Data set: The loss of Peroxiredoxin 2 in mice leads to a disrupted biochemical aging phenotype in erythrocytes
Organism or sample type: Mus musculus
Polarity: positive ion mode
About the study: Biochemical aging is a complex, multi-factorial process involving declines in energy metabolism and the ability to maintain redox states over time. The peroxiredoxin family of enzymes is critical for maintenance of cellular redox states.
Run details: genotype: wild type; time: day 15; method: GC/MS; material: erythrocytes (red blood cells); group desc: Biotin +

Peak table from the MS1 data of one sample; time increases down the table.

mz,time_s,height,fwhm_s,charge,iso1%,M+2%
80.2,387,1.1e5,2,-,-,-
78.0,387,9.4e4,1,-,-,-
83.1,387,9.3e4,1,-,-,-
71.0,387,8.2e4,1,-,-,-
222.6,387,7.1e4,2,-,-,-
70.1,388,2.3e5,1,-,-,-
111.2,388,1.5e5,2,-,-,-
342.0,388,1.1e5,2,1,36,-
325.1,388,1.1e5,1,-,-,-
281.1,388,9.4e4,1,-,-,-
146.0,388,8.1e4,2,-,-,-
429.0,388,8.1e4,2,-,-,-
340.4,388,7.3e4,2,-,-,-
166.9,388,6.0e4,2,-,-,-
341.1,388,2.6e5,2,-,-,-
148.1,388,1.2e5,9,-,-,-
57.1,389,1.5e5,1,-,-,-
173.7,390,1.4e5,1,-,-,-
133.1,390,9.8e4,4,-,-,-
59.1,390,9.1e4,1,-,-,-
100.0,390,8.2e4,1,-,-,-
248.1,390,6.8e4,1,-,-,-
131.3,390,6.4e4,2,-,-,-
86.0,390,8.3e4,1,-,-,-
206.5,391,1.3e5,1,-,-,-
146.3,391,9.0e4,4,-,-,-
86.3,391,7.5e4,2,-,-,-
299.2,391,1.0e5,6,-,-,-
59.1,392,7.3e4,3,-,-,-
120.0,392,7.1e4,4,-,-,-
72.2,392,2.5e5,1,-,-,-
281.1,392,1.4e5,2,-,-,-
96.1,392,9.1e4,3,-,-,-
81.2,392,6.4e4,1,-,-,-
77.0,392,2.7e5,2,1,12,16
74.1,392,2.1e5,1,-,-,-
140.1,392,2.0e5,1,-,-,-
125.1,392,1.9e5,1,1,8,16
213.3,392,1.7e5,1,-,-,-
97.1,392,1.7e5,1,-,-,-
56.2,392,1.5e5,1,-,-,-
68.1,392,1.3e5,1,-,-,-
148.1,392,1.2e5,4,-,-,-
71.1,392,1.1e5,1,-,-,-
98.1,392,9.6e4,1,-,-,-
177.1,392,7.1e4,1,-,-,-
111.1,392,7.1e4,1,-,-,-
253.2,392,7.1e4,1,-,-,-
83.1,392,6.9e4,1,-,-,-
94.5,392,6.5e4,1,-,-,-
70.1,392,6.5e4,1,-,-,-
124.7,393,1.0e5,1,-,-,-
82.1,393,7.8e4,1,-,-,-
84.1,393,6.0e4,1,-,-,-
191.1,393,1.2e5,6,-,-,-
206.1,393,7.0e4,1,-,-,-
145.0,395,8.9e4,2,-,-,-
146.5,395,7.7e4,2,-,-,-
72.3,395,1.9e5,1,-,-,-
71.5,396,6.6e4,2,-,-,-
68.6,397,8.3e4,2,-,-,-
96.1,397,6.5e4,2,-,-,-
206.3,398,8.3e4,3,-,-,-
282.2,398,6.6e4,2,-,-,-
149.3,398,6.0e4,3,-,-,-
466.2,399,9.2e4,2,1,39,-
267.1,399,6.0e4,1,-,-,-
193.1,399,7.4e4,3,-,-,-
71.8,399,6.1e4,4,-,-,-
120.0,401,6.1e4,2,-,-,-
282.1,401,7.2e4,1,-,-,-
146.6,402,1.1e5,3,-,-,-
95.9,402,8.6e4,2,-,-,-
76.1,403,8.4e4,7,-,-,-
133.0,404,8.2e4,4,-,-,-
206.5,405,2.4e5,2,-,-,-
193.2,405,1.4e5,2,-,-,-
188.2,405,6.7e4,2,-,-,-
281.1,405,1.9e5,2,-,-,-
410.2,405,1.8e5,1,1,44,17
225.0,405,1.6e5,2,1,20,-
69.0,405,1.5e5,2,-,-,-
296.0,405,1.2e5,2,-,-,-
322.0,405,1.0e5,2,-,-,-
204.5,405,8.2e4,2,-,-,-
58.1,405,6.0e4,5,-,-,-
209.1,405,2.8e5,2,1,19,-
205.0,405,1.6e5,3,-,-,-
282.2,405,1.4e5,1,-,-,-
151.2,405,1.2e5,2,-,-,-
221.3,405,1.1e5,1,-,-,-
149.0,405,9.7e4,3,-,-,-
265.1,405,6.9e4,2,-,-,-
71.9,406,1.6e5,3,-,-,-
229.1,406,8.3e4,2,1,25,-
75.0,406,2.5e5,4,-,-,-
279.4,406,1.4e5,1,-,-,-
298.4,406,1.0e5,2,-,-,-
190.6,406,9.1e4,2,-,-,-
70.8,406,6.3e4,2,-,-,-
120.2,406,6.0e4,1,-,-,-
131.2,406,6.0e4,5,-,-,-
279.0,406,1.8e5,2,-,-,-
191.1,406,1.8e5,3,-,-,-
167.9,406,1.3e5,3,-,-,-
300.1,406,1.2e5,2,-,-,-
192.0,406,1.1e5,2,-,-,-
143.9,406,6.0e4,2,-,-,-
168.2,407,1.5e5,2,-,-,-
100.0,407,1.2e5,2,-,-,-
146.3,407,1.2e5,3,-,-,-
192.3,407,1.0e5,3,-,-,-
283.2,407,1.0e5,3,1,15,-
211.2,407,8.4e4,1,-,-,-
68.3,407,6.9e4,1,-,-,-
225.3,407,6.6e4,2,-,-,-
96.2,407,6.2e4,1,-,-,-
70.0,407,1.0e5,1,-,-,-
186.1,407,6.8e4,2,-,-,-
66.0,407,6.0e4,1,-,-,-
186.3,407,1.2e5,1,-,-,-
144.1,407,8.3e4,1,-,-,-
59.1,407,7.6e4,4,-,-,-
206.4,408,1.1e5,1,-,-,-
193.1,409,6.7e4,2,-,-,-
86.2,410,1.5e5,2,-,-,-
72.5,410,1.7e5,1,-,-,-
281.1,412,1.4e5,4,-,-,-
221.1,412,7.6e4,2,-,-,-
267.1,413,7.4e4,1,-,-,-
149.2,413,8.4e4,2,-,-,-
188.0,413,6.3e4,1,-,-,-
299.3,414,8.1e4,1,-,-,-
278.1,415,1.9e5,2,1,30,12
59.1,415,1.9e5,2,-,-,-
217.1,415,1.6e5,1,-,-,-
132.2,415,1.1e5,1,-,-,-
216.1,415,1.0e5,1,-,-,-
189.2,415,9.0e4,1,-,-,-
130.1,415,6.5e4,2,-,-,-
85.9,415,6.3e4,1,-,-,-
99.3,415,6.2e4,3,-,-,-
72.1,415,2.2e5,2,-,-,-
133.1,415,1.6e5,1,-,-,-
116.1,415,1.3e5,1,-,-,-
146.0,415,1.2e5,1,-,-,-
117.0,415,1.1e5,1,-,-,-
306.2,415,1.0e5,1,-,-,-
76.0,415,9.5e4,2,-,-,-
131.1,415,9.0e4,2,-,-,-
114.1,415,8.7e4,1,-,-,-
71.1,415,7.6e4,2,-,-,-
222.3,415,6.8e4,1,-,-,-
193.2,415,6.5e4,4,-,-,-
55.2,415,6.2e4,1,-,-,-
134.1,415,6.1e4,1,-,-,-
255.1,415,2.3e5,1,-,-,-
113.0,415,1.7e5,2,-,-,-
182.2,415,1.2e5,1,-,-,-
239.3,415,1.1e5,1,-,-,-
281.2,415,1.0e5,2,-,-,-
97.9,415,8.6e4,1,-,-,-
70.0,415,8.5e4,2,-,-,-
167.2,415,8.0e4,1,-,-,-
98.5,415,7.4e4,1,-,-,-
192.2,415,7.4e4,3,-,-,-
113.3,415,7.2e4,2,-,-,-
58.1,415,7.0e4,3,-,-,-
86.3,415,7.0e4,2,-,-,-
68.1,415,6.1e4,2,-,-,-
65.8,416,8.6e4,2,-,-,-
191.1,416,8.8e4,3,-,-,-
96.0,416,6.4e4,5,-,-,-
215.3,417,7.0e4,1,-,-,-
281.2,417,9.5e4,3,-,-,-
221.0,418,1.8e5,1,-,-,-
221.0,419,6.5e4,2,-,-,-
76.7,421,1.2e5,1,-,-,-
172.2,422,1.3e5,1,-,-,-
114.7,422,1.2e5,2,-,-,-
131.1,422,7.7e4,2,-,-,-
173.2,422,6.6e4,1,-,-,-
126.2,422,1.9e5,1,1,15,7
71.2,422,1.1e5,1,-,-,-
217.2,422,9.4e4,1,1,26,-
117.1,422,8.1e4,1,-,-,-
115.2,422,6.7e4,2,-,-,-
98.1,422,6.1e4,1,-,-,-
206.7,423,1.7e5,2,-,-,-
58.2,423,1.6e5,2,-,-,-
59.1,423,7.9e4,3,-,-,-
280.9,423,1.1e5,2,-,-,-
149.0,424,6.1e4,3,-,-,-
69.0,425,1.8e5,2,-,-,-
99.1,425,1.0e5,1,-,-,-
208.4,425,6.0e4,2,-,-,-
76.0,425,8.8e4,3,-,-,-
155.2,425,8.2e4,2,-,-,-
55.2,425,6.0e4,2,-,-,-
96.1,426,2.6e5,2,1,9,15
77.0,426,2.2e5,2,-,-,-
56.1,426,1.4e5,2,-,-,-
296.2,426,1.2e5,1,1,17,-
110.6,426,8.3e4,2,-,-,-
130.8,426,6.1e4,2,-,-,-
111.2,426,1.1e5,2,-,-,-
68.0,426,7.9e4,2,-,-,-
63.0,426,6.7e4,1,-,-,-
190.3,426,6.4e4,2,-,-,-
120.1,426,8.0e4,2,-,-,-
219.2,427,2.7e5,1,-,-,-
100.2,427,1.1e5,1,-,-,-
116.2,427,8.6e4,1,-,-,-
68.7,427,7.0e4,2,-,-,-
57.1,427,6.8e4,2,-,-,-
291.2,427,1.7e5,1,-,-,-
221.2,427,1.5e5,1,1,22,-
133.1,427,1.1e5,1,-,-,-
292.2,427,9.8e4,1,-,-,-
148.2,427,9.6e4,1,-,-,-
101.2,427,8.7e4,1,-,-,-
128.3,427,8.4e4,1,-,-,-
204.2,427,6.0e4,1,-,-,-
202.2,427,5.9e4,1,-,-,-
203.2,427,7.1e4,1,-,-,-
209.2,427,6.8e4,6,-,-,-
267.2,427,6.2e4,2,-,-,-
72.1,427,1.8e5,2,-,-,-
280.8,427,9.4e4,3,-,-,-
220.8,428,6.5e4,2,-,-,-
206.4,429,6.4e4,2,-,-,-
96.1,429,8.5e4,1,-,-,-
72.6,430,1.9e5,2,-,-,-
281.2,431,1.1e5,7,-,-,-
191.0,431,7.3e4,3,-,-,-
86.2,432,1.2e5,2,-,-,-
58.3,433,6.0e4,4,-,-,-
281.0,433,9.8e4,3,-,-,-
146.7,433,1.6e5,1,-,-,-
205.7,434,6.0e4,2,-,-,-
281.2,435,9.7e4,5,-,-,-
266.9,435,8.8e4,2,-,-,-
282.1,435,8.6e4,2,-,-,-
96.0,435,6.2e4,3,-,-,-
59.1,435,5.9e4,2,-,-,-
72.2,435,7.8e4,5,-,-,-
112.0,436,1.6e5,1,-,-,-
75.2,436,1.4e5,1,-,-,-
146.4,437,1.2e5,2,-,-,-
58.1,437,1.1e5,2,-,-,-
100.0,437,6.3e4,1,-,-,-
96.0,438,7.7e4,1,-,-,-
373.5,438,6.7e4,2,-,-,-
193.1,438,5.9e4,2,1,19,16
270.3,440,1.1e5,1,1,21,-
269.3,440,6.6e4,2,-,-,-
255.0,440,7.3e4,1,-,-,-
120.1,440,6.9e4,3,-,-,-
281.4,440,6.1e4,1,-,-,-
72.0,440,8.9e4,2,-,-,-
86.2,442,1.3e5,2,-,-,-
96.2,442,6.5e4,1,-,-,-
191.1,442,9.6e4,1,-,-,-
133.1,442,6.2e4,2,-,-,-
146.2,443,7.3e4,2,-,-,-
206.3,443,6.9e4,2,-,-,-
244.2,444,9.2e4,1,-,-,-
146.7,444,1.5e5,2,-,-,-
125.0,445,1.2e5,1,-,-,-
55.2,445,6.4e4,2,-,-,-
76.1,445,6.2e4,2,-,-,-
70.2,445,6.2e4,1,-,-,-
125.3,445,1.9e5,1,-,-,-
56.2,445,8.1e4,1,-,-,-
96.7,446,6.8e4,2,-,-,-
119.9,446,6.7e4,2,-,-,-
72.3,447,1.2e5,2,-,-,-
221.2,447,6.0e4,2,-,-,-
133.0,449,8.1e4,1,-,-,-
241.2,450,8.3e4,1,-,-,-
206.0,451,6.7e4,2,-,-,-
146.7,452,1.8e5,1,-,-,-
149.1,452,7.7e4,2,-,-,-
191.1,453,8.8e4,2,-,-,-
209.2,453,7.9e4,2,-,-,-
206.1,453,6.8e4,2,-,-,-
280.7,454,6.1e4,2,-,-,-
206.4,455,1.3e5,2,-,-,-
148.1,455,8.7e4,4,-,-,-
75.9,455,6.0e4,1,-,-,-
148.2,457,7.5e4,4,-,-,-
86.1,458,6.9e4,3,-,-,-
51.2,458,6.2e4,1,-,-,-
208.1,459,1.3e5,3,-,-,-
103.0,460,6.8e4,1,-,-,-
146.2,460,1.6e5,2,-,-,-
188.2,460,9.4e4,1,-,-,-
191.2,460,6.3e4,4,-,-,-
283.2,460,6.0e4,1,-,-,-
230.2,460,8.7e4,1,-,-,-
133.0,460,8.2e4,5,-,-,-
189.2,460,6.1e4,1,-,-,-
229.2,461,7.1e4,1,-,-,-
72.1,461,1.4e5,4,-,-,-
209.1,461,7.6e4,1,-,-,-
76.1,461,7.7e4,4,-,-,-
163.1,461,1.6e5,1,-,-,-
96.1,462,7.0e4,2,-,-,-
148.3,462,7.8e4,4,-,-,-
124.1,465,1.2e5,1,-,-,-
71.1,465,2.1e5,1,-,-,-
70.2,465,7.3e4,2,-,-,-
198.2,465,6.7e4,2,-,-,-
341.1,465,6.6e4,1,1,16,-
72.1,465,2.3e5,1,-,-,-
58.1,465,9.4e4,1,-,-,-
56.1,465,8.5e4,1,-,-,-
74.1,465,8.8e4,1,-,-,-
267.1,465,6.5e4,2,-,-,-
281.1,466,2.2e5,2,1,28,22
69.0,466,1.1e5,2,-,-,-
149.1,466,6.6e4,4,-,-,-
146.2,467,6.4e4,3,-,-,-
190.9,467,7.3e4,2,-,-,-
281.4,468,9.2e4,1,-,-,-
96.4,469,6.8e4,2,-,-,-
146.3,470,7.2e4,2,-,-,-
133.1,470,2.6e5,2,-,-,-
72.2,470,1.8e5,2,-,-,-
149.1,470,1.1e5,2,-,-,-
369.3,470,9.7e4,1,-,-,-
189.1,470,9.0e4,2,-,-,-
84.1,470,7.6e4,2,-,-,-
76.1,470,7.6e4,2,-,-,-
132.4,470,7.2e4,2,-,-,-
144.3,470,6.2e4,1,-,-,-
77.1,470,2.8e5,2,-,-,-
78.1,470,2.5e5,1,-,-,-
191.2,470,2.3e5,2,1,24,30
55.2,470,1.4e5,2,-,-,-
89.2,470,1.3e5,1,-,-,-
134.2,470,1.3e5,1,-,-,-
51.0,470,1.2e5,1,-,-,-
69.1,470,1.2e5,2,-,-,-
119.1,470,1.2e5,2,-,-,-
56.2,470,1.1e5,2,-,-,-
117.1,470,9.4e4,1,-,-,-
103.1,470,9.4e4,2,-,-,-
145.6,470,7.9e4,2,-,-,-
120.1,470,6.2e4,2,-,-,-
283.1,470,2.0e5,1,1,17,-
79.1,470,1.5e5,1,-,-,-
265.1,470,1.2e5,1,-,-,-
151.1,470,1.2e5,1,-,-,-
353.1,470,1.0e5,1,-,-,-
115.1,470,8.8e4,1,-,-,-
308.0,470,8.5e4,1,-,-,-
206.2,470,7.7e4,2,-,-,-
221.1,471,1.1e5,1,-,-,-
267.1,471,1.0e5,1,1,20,29
279.4,471,9.1e4,1,-,-,-
168.1,471,8.2e4,1,-,-,-
89.8,471,8.0e4,2,-,-,-
266.2,471,7.3e4,1,-,-,-
208.9,471,6.9e4,2,-,-,-
170.3,472,1.4e5,1,-,-,-
132.8,473,1.3e5,2,-,-,-
233.2,473,1.1e5,1,-,-,-
149.1,473,9.5e4,2,-,-,-
131.0,473,8.6e4,2,-,-,-
72.2,473,1.9e5,2,-,-,-
148.1,473,1.8e5,1,-,-,-
133.2,473,1.3e5,1,-,-,-
189.1,473,1.2e5,1,-,-,-
55.1,473,1.0e5,1,-,-,-
190.1,473,7.3e4,2,-,-,-
245.0,473,6.8e4,1,-,-,-
59.0,473,6.4e4,2,-,-,-
58.2,474,6.5e4,2,-,-,-
76.1,474,6.9e4,4,-,-,-
205.9,474,6.5e4,1,-,-,-
75.3,475,8.7e4,2,-,-,-
92.1,475,5.9e4,1,-,-,-
193.2,477,6.4e4,1,-,-,-
281.2,477,9.4e4,2,-,-,-
206.3,478,9.4e4,3,-,-,-
72.6,479,1.7e5,3,-,-,-
146.1,480,7.4e4,2,-,-,-
209.1,480,7.6e4,3,-,-,-
133.2,480,6.5e4,2,-,-,-
59.1,481,6.6e4,3,-,-,-
191.2,483,9.0e4,3,-,-,-
66.1,483,7.1e4,1,-,-,-
56.0,483,7.7e4,1,-,-,-
133.0,484,8.1e4,3,-,-,-
146.2,484,9.6e4,3,-,-,-
179.0,484,9.4e4,1,-,-,-
192.0,484,7.1e4,3,-,-,-
96.0,484,6.3e4,6,-,-,-
180.1,485,1.9e5,1,1,21,14
